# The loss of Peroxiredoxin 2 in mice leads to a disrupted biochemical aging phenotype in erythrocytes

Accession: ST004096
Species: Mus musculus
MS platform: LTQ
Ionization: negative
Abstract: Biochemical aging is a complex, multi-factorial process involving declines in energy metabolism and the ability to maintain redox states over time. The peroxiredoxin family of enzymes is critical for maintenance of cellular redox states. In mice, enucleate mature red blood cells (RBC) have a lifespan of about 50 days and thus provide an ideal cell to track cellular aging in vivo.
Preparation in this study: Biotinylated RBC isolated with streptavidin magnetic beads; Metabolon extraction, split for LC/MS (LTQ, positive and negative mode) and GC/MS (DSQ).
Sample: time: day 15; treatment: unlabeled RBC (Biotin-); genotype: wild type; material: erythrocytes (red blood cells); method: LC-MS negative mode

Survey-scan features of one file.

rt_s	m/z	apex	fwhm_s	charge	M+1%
385	394.8	1.9e3	7	-	-
385	456.6	1.7e3	2	-	-
385	490.4	1.5e3	7	-	-
385	564.8	1.5e3	4	-	-
385	455.3	1.5e3	4	-	-
385	543.4	1.4e3	2	-	-
385	705.6	1.4e3	3	-	-
385	511.0	1.4e3	3	-	-
385	696.6	1.3e3	4	-	-
386	321.5	2.3e3	2	-	-
386	532.4	1.8e3	3	-	-
386	524.9	1.7e3	6	-	-
386	358.0	1.6e3	5	-	-
386	468.8	1.5e3	3	-	-
386	336.4	1.5e3	4	-	-
386	337.5	1.3e3	4	-	-
386	338.6	3.5e3	8	-	-
386	397.4	2.4e3	8	-	-
386	432.7	2.2e3	6	-	-
386	362.4	2.1e3	4	-	-
386	323.4	1.8e3	4	-	-
386	512.2	1.5e3	4	-	-
386	441.8	1.5e3	2	-	-
386	420.8	1.5e3	3	-	-
386	473.8	1.5e3	3	-	-
386	518.1	1.4e3	2	-	-
386	530.0	1.3e3	4	-	-
386	390.6	2.7e3	4	-	-
386	427.8	1.8e3	8	-	-
386	563.3	1.7e3	3	-	-
386	360.9	1.5e3	6	-	-
386	497.9	1.5e3	2	-	-
386	541.4	1.5e3	2	-	-
387	376.8	2.0e3	4	-	-
387	386.7	2.0e3	5	-	-
387	289.2	1.9e3	2	-	-
387	424.5	1.7e3	1	-	-
387	421.5	1.3e3	2	-	-
387	414.7	1.5e3	6	-	-
387	622.6	1.4e3	3	-	-
